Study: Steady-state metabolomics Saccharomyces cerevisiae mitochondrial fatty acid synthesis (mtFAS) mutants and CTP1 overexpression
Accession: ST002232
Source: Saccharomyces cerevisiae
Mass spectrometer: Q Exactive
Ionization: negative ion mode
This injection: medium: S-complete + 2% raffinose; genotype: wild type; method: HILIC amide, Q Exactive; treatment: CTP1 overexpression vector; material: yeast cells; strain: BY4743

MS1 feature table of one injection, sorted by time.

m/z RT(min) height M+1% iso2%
124.016 3.16 2.4e6 - -
145.016 3.16 2.2e6 - -
133.016 3.16 1.7e6 - -
103.018 3.16 1.4e6 - -
230.105 3.18 2.7e6 - -
294.111 3.18 1.9e6 - -
197.072 3.19 1.4e6 - -
131.062 3.19 2.2e6 - -
151.052 3.19 1.9e6 - -
162.068 3.20 7.4e6 - -
205.073 3.20 5.1e6 - -
119.062 3.20 4.6e6 - -
117.046 3.20 2.6e6 - -
110.025 3.20 1.8e6 - -
134.895 3.20 9.5e6 - -
135.971 3.20 2.3e6 - -
87.009 3.21 6.9e6 - -
146.073 3.21 8.8e6 - -
123.057 3.21 8.3e6 - -
82.030 3.21 6.9e6 - -
110.036 3.21 5.8e6 - -
138.068 3.21 4.2e6 - -
106.045 3.21 3.0e6 - -
93.046 3.21 1.6e6 - -
108.057 3.22 5.1e6 - -
81.046 3.22 4.3e6 - -
135.057 3.22 3.7e6 - -
188.083 3.22 1.3e6 - -
506.325 3.22 3.4e6 33 -
339.088 3.23 7.4e6 - -
569.273 3.23 1.4e6 - -
343.091 3.23 1.3e6 - -
135.045 3.23 2.3e6 - -
356.103 3.24 5.7e6 - -
257.078 3.24 2.5e6 - -
342.088 3.24 7.4e6 - -
135.051 3.24 6.0e6 - -
298.078 3.24 1.3e6 - -
82.030 3.25 7.0e6 - -
357.107 3.26 1.4e6 - -
136.892 3.27 3.5e6 - -
94.981 3.27 3.1e6 - -
396.008 3.27 3.0e6 - -
135.971 3.27 2.5e6 - -
332.059 3.27 2.1e6 - -
258.100 3.28 1.3e6 - -
177.078 3.30 8.3e6 - -
201.078 3.30 4.8e6 - -
203.094 3.30 2.8e6 - -
178.062 3.30 2.7e6 - -
267.100 3.30 2.5e6 - -
148.063 3.30 2.4e6 - -
145.060 3.30 1.4e6 - -
82.030 3.30 6.6e6 - -
111.020 3.30 4.4e6 - -
97.041 3.30 2.7e6 - -
190.062 3.30 2.4e6 - -
92.034 3.30 1.8e6 - -
135.971 3.31 2.6e6 - -
174.067 3.33 4.2e6 - -
219.089 3.33 1.7e6 - -
180.078 3.33 1.5e6 - -
160.052 3.34 6.9e6 - -
82.030 3.34 6.1e6 7 -
132.061 3.34 3.0e6 - -
147.057 3.34 2.1e6 - -
129.046 3.34 1.9e6 - -
106.045 3.35 2.1e6 - -
213.078 3.36 2.6e6 - -
124.016 3.38 1.8e6 - -
136.892 3.39 4.6e6 - -
135.971 3.39 1.6e6 - -
134.048 3.44 4.4e6 - -
136.892 3.44 3.0e6 - -
82.030 3.45 6.2e6 - -
82.041 3.45 6.1e6 - -
106.038 3.45 2.4e6 - -
82.041 3.47 6.7e6 - -
82.030 3.47 6.4e6 - -
106.045 3.47 3.1e6 - -
106.038 3.47 2.8e6 - -
136.892 3.48 2.3e6 - -
106.046 3.49 1.6e6 - -
151.063 3.49 1.6e6 - -
119.049 3.50 1.8e6 - -
134.040 3.50 1.7e6 - -
82.030 3.52 6.1e6 - -
134.895 3.52 4.2e6 - -
106.038 3.52 2.8e6 - -
133.016 3.52 1.9e6 - -
141.021 3.54 4.0e6 - -
121.028 3.54 3.5e6 - -
145.016 3.54 3.4e6 - -
118.005 3.54 3.0e6 - -
124.016 3.54 2.9e6 - -
142.016 3.54 1.9e6 - -
168.032 3.54 1.7e6 - -
80.002 3.54 1.5e6 - -
133.052 3.56 9.1e6 - -
82.030 3.57 6.0e6 - -
82.041 3.58 5.5e6 - -
106.045 3.58 3.6e6 - -
97.005 3.58 1.8e6 - -
151.063 3.58 1.5e6 - -
479.297 3.59 2.6e6 - -
283.264 3.59 1.4e6 - -
136.892 3.59 3.6e6 - -
82.030 3.60 6.3e6 - -
134.047 3.60 1.9e6 - -
120.061 3.61 1.5e6 - -
144.044 3.61 3.4e6 - -
82.041 3.62 6.0e6 - -
193.073 3.62 1.5e6 - -
179.094 3.62 1.3e6 - -
151.063 3.63 1.7e6 - -
106.046 3.63 1.5e6 - -
291.111 3.63 2.1e6 - -
280.132 3.63 1.4e6 - -
133.016 3.63 1.6e6 - -
82.030 3.64 6.0e6 - -
134.047 3.64 1.6e6 - -
136.892 3.66 5.4e6 - -
82.030 3.68 5.1e6 - -
134.047 3.68 1.4e6 - -
141.021 3.70 3.2e6 - -
134.047 3.70 1.4e6 - -
166.051 3.71 1.9e6 - -
135.971 3.72 2.3e6 - -
151.063 3.72 2.1e6 - -
97.005 3.73 1.9e6 - -
84.029 3.73 1.7e6 - -
82.041 3.73 5.1e6 - -
107.038 3.73 3.9e6 - -
118.005 3.73 2.6e6 - -
129.034 3.73 1.7e6 - -
133.056 3.73 1.6e6 - -
106.045 3.74 3.7e6 - -
82.041 3.75 4.8e6 - -
145.016 3.75 1.9e6 - -
134.047 3.75 1.4e6 - -
121.028 3.76 3.6e6 - -
124.016 3.76 2.2e6 - -
135.895 3.77 3.7e6 - -
132.901 3.77 1.9e6 - -
112.986 3.77 1.5e6 - -
82.030 3.77 6.7e6 - -
82.041 3.77 5.7e6 - -
151.063 3.77 1.8e6 - -
106.046 3.77 1.7e6 - -
134.047 3.78 1.3e6 - -
106.038 3.79 7.6e6 - -
106.038 3.79 4.9e6 - -
151.063 3.79 1.9e6 - -
82.030 3.80 5.4e6 - -
106.037 3.83 3.3e6 - -
136.892 3.83 5.9e6 - -
141.021 3.84 2.6e6 - -
106.037 3.87 2.7e6 - -
92.051 3.88 2.0e6 - -
136.045 3.88 1.7e6 - -
84.029 3.88 2.0e6 - -
161.084 3.89 8.0e6 9 -
96.057 3.89 7.7e6 - -
82.041 3.89 6.8e6 - -
121.041 3.89 6.1e6 - -
159.031 3.89 5.8e6 - -
182.047 3.89 5.6e6 - -
82.030 3.89 5.3e6 - -
110.036 3.89 5.3e6 - -
216.089 3.89 5.1e6 - -
81.046 3.89 4.5e6 - -
199.063 3.89 4.2e6 - -
148.063 3.89 3.9e6 - -
137.036 3.89 3.7e6 - -
172.052 3.89 3.2e6 - -
253.084 3.89 3.2e6 - -
191.094 3.89 2.8e6 - -
132.061 3.89 2.8e6 - -
166.062 3.89 2.6e6 - -
94.041 3.89 2.6e6 - -
222.079 3.89 2.4e6 - -
227.069 3.89 2.2e6 - -
217.073 3.89 2.2e6 - -
186.042 3.89 2.1e6 - -
96.009 3.89 2.1e6 - -
239.069 3.89 2.0e6 - -
244.084 3.89 2.0e6 - -
149.036 3.89 2.0e6 - -
179.058 3.89 1.9e6 - -
151.063 3.89 1.9e6 - -
123.068 3.89 1.8e6 - -
160.071 3.89 1.8e6 - -
188.047 3.89 1.8e6 - -
174.031 3.89 1.8e6 - -
211.063 3.89 1.3e6 - -
107.025 3.89 9.5e6 10 -
173.047 3.89 8.9e6 - -
95.025 3.89 7.0e6 - -
120.021 3.89 6.7e6 - -
147.032 3.89 6.5e6 - -
133.041 3.89 6.4e6 - -
115.031 3.89 4.7e6 - -
99.020 3.89 3.8e6 - -
121.028 3.89 3.4e6 - -
141.021 3.89 3.3e6 - -
132.021 3.89 3.2e6 - -
131.041 3.89 2.8e6 - -
138.031 3.89 2.7e6 - -
118.005 3.89 2.4e6 - -
132.040 3.89 2.3e6 - -
97.005 3.89 2.0e6 - -
197.047 3.89 1.7e6 - -
156.032 3.89 1.7e6 - -
102.010 3.89 1.7e6 - -
133.057 3.89 1.7e6 - -
147.040 3.89 1.6e6 - -
124.016 3.89 1.6e6 - -
140.047 3.89 1.4e6 - -
133.016 3.89 1.3e6 - -
106.037 3.91 1.7e6 - -
82.041 3.91 6.0e6 - -
82.030 3.91 5.1e6 - -
135.895 3.91 4.5e6 - -
135.971 3.91 2.8e6 - -
166.051 3.91 2.7e6 - -
151.063 3.91 2.2e6 - -
197.072 3.91 1.5e6 - -
137.892 3.91 1.4e6 - -
132.868 3.91 1.3e6 - -
136.892 3.94 8.0e6 - -
82.041 3.94 5.4e6 - -
263.044 3.94 2.0e6 - -
192.034 3.94 1.3e6 - -
82.030 3.96 4.9e6 - -
122.025 3.98 1.3e6 - -
82.030 4.02 4.8e6 - -
121.028 4.02 3.2e6 - -
122.056 4.02 1.6e6 - -
133.016 4.02 1.5e6 - -
108.902 4.03 2.4e6 - -
91.034 4.03 1.5e6 - -
103.018 4.04 1.4e6 - -
252.100 4.05 5.5e6 - -
106.045 4.08 3.5e6 - -
135.895 4.09 5.5e6 - -
92.928 4.09 3.5e6 - -
135.971 4.09 3.4e6 - -
132.901 4.09 2.6e6 - -
94.925 4.09 2.5e6 - -
197.072 4.09 2.4e6 - -
166.051 4.09 2.1e6 - -
243.135 4.09 1.6e6 - -
134.048 4.09 1.4e6 - -
153.869 4.09 2.8e6 - -
155.866 4.09 2.2e6 - -
243.089 4.09 2.2e6 - -
731.028 4.09 2.1e6 35 -
277.120 4.09 1.8e6 - -
192.034 4.09 1.6e6 - -
229.073 4.09 1.6e6 - -
82.041 4.09 6.1e6 - -
264.100 4.09 3.1e6 - -
151.063 4.09 1.9e6 - -
250.085 4.09 1.9e6 - -
255.089 4.12 2.4e6 - -
82.030 4.12 4.4e6 - -
94.005 4.12 1.7e6 - -
117.021 4.13 3.4e6 - -
131.041 4.13 3.0e6 - -
144.044 4.13 2.8e6 - -
132.040 4.13 2.7e6 - -
121.028 4.13 2.7e6 - -
145.016 4.13 1.6e6 - -
120.061 4.13 1.5e6 - -
130.029 4.13 1.5e6 - -
170.047 4.13 4.5e6 - -
136.892 4.16 5.5e6 - -
151.063 4.16 2.2e6 - -
279.111 4.16 2.0e6 - -
197.808 4.16 1.5e6 - -
270.111 4.16 1.4e6 - -
268.132 4.16 1.3e6 - -
82.041 4.17 4.8e6 - -
148.063 4.17 3.0e6 - -
120.061 4.17 1.7e6 - -
140.002 4.17 1.6e6 - -
173.066 4.17 1.5e6 - -
197.047 4.17 1.4e6 - -
305.127 4.17 1.4e6 - -
141.021 4.17 3.1e6 - -
133.056 4.17 1.8e6 - -
506.325 4.17 1.8e6 - -
137.047 4.17 1.5e6 - -
135.971 4.18 2.7e6 - -
94.925 4.18 2.6e6 - -
134.899 4.18 2.3e6 - -
192.034 4.18 2.3e6 - -
107.038 4.20 4.0e6 - -
144.045 4.20 2.7e6 - -
118.005 4.20 2.3e6 - -
168.067 4.21 9.5e6 - -
150.056 4.21 8.2e6 - -
135.895 4.21 4.9e6 - -
197.072 4.21 2.5e6 - -
166.051 4.21 1.6e6 - -
151.063 4.21 1.9e6 - -
82.030 4.22 3.5e6 - -
82.041 4.23 5.0e6 - -
82.030 4.24 4.2e6 - -
151.063 4.24 1.8e6 - -
134.056 4.24 1.6e6 - -
725.425 4.25 1.4e6 - -
106.037 4.26 2.3e6 - -
107.038 4.26 3.1e6 - -
106.045 4.26 2.9e6 - -
106.037 4.26 2.7e6 - -
84.029 4.26 2.2e6 - -
92.928 4.28 4.0e6 - -
151.063 4.29 1.8e6 - -
107.038 4.30 3.9e6 - -
172.071 4.30 3.1e6 - -
144.044 4.30 2.7e6 - -
121.056 4.30 1.7e6 - -
148.071 4.30 1.4e6 - -
155.037 4.33 6.3e6 - -
82.041 4.33 5.2e6 - -
117.021 4.33 4.0e6 - -
82.030 4.33 3.9e6 - -
121.028 4.33 3.4e6 - -
141.021 4.33 3.2e6 - -
118.005 4.33 2.5e6 - -
79.030 4.33 2.4e6 - -
197.058 4.33 2.1e6 - -
145.016 4.33 1.7e6 - -
171.032 4.33 1.6e6 - -
156.032 4.33 1.6e6 - -
133.016 4.33 1.3e6 - -
167.037 4.33 1.3e6 - -
108.902 4.34 2.5e6 - -
82.041 4.36 4.9e6 - -
82.030 4.37 2.9e6 - -
96.960 4.37 8.4e6 - -
168.067 4.37 7.8e6 - -
135.895 4.37 5.5e6 12 29
150.056 4.37 5.0e6 - -
197.072 4.37 2.6e6 - -
132.901 4.37 2.5e6 - -
135.971 4.37 2.4e6 - -
192.034 4.37 2.3e6 - -
132.868 4.37 2.1e6 - -
137.987 4.37 1.7e6 - -
411.108 4.37 1.6e6 - -
247.014 4.37 1.5e6 - -
162.843 4.37 1.4e6 - -
82.030 4.39 3.2e6 - -
82.041 4.40 4.9e6 - -
82.030 4.40 3.9e6 - -
281.089 4.43 5.4e6 - -
153.869 4.43 4.0e6 - -
731.028 4.43 2.4e6 33 50
277.120 4.43 2.2e6 - -
267.109 4.43 2.0e6 - -
195.811 4.43 1.6e6 - -
321.123 4.43 1.6e6 - -
287.140 4.43 1.4e6 - -
134.048 4.43 1.4e6 - -
174.840 4.43 1.4e6 - -
409.092 4.43 1.3e6 - -
106.046 4.44 1.5e6 - -
197.808 4.44 1.7e6 - -
106.045 4.44 5.0e6 - -
82.030 4.44 4.0e6 - -
104.026 4.44 3.9e6 - -
118.005 4.44 2.6e6 - -
140.002 4.44 2.5e6 - -
151.063 4.44 2.3e6 - -
218.105 4.44 2.0e6 - -
198.042 4.44 1.8e6 - -
122.056 4.44 1.8e6 - -
145.016 4.44 1.8e6 - -
137.047 4.44 1.7e6 - -
120.061 4.44 1.7e6 - -
130.029 4.44 1.7e6 - -
185.066 4.44 1.4e6 - -
133.016 4.44 1.4e6 - -
156.032 4.44 1.3e6 - -
141.021 4.45 2.7e6 - -
144.044 4.45 2.6e6 - -
82.041 4.46 5.0e6 - -
174.042 4.46 2.1e6 - -
199.082 4.46 1.4e6 - -
155.037 4.47 6.6e6 - -
108.040 4.47 3.2e6 - -
124.016 4.47 2.2e6 - -
119.045 4.47 1.9e6 - -
97.005 4.47 1.6e6 - -
167.037 4.47 1.3e6 - -
89.015 4.47 9.3e6 - -
117.021 4.47 4.1e6 - -
131.041 4.47 3.5e6 - -
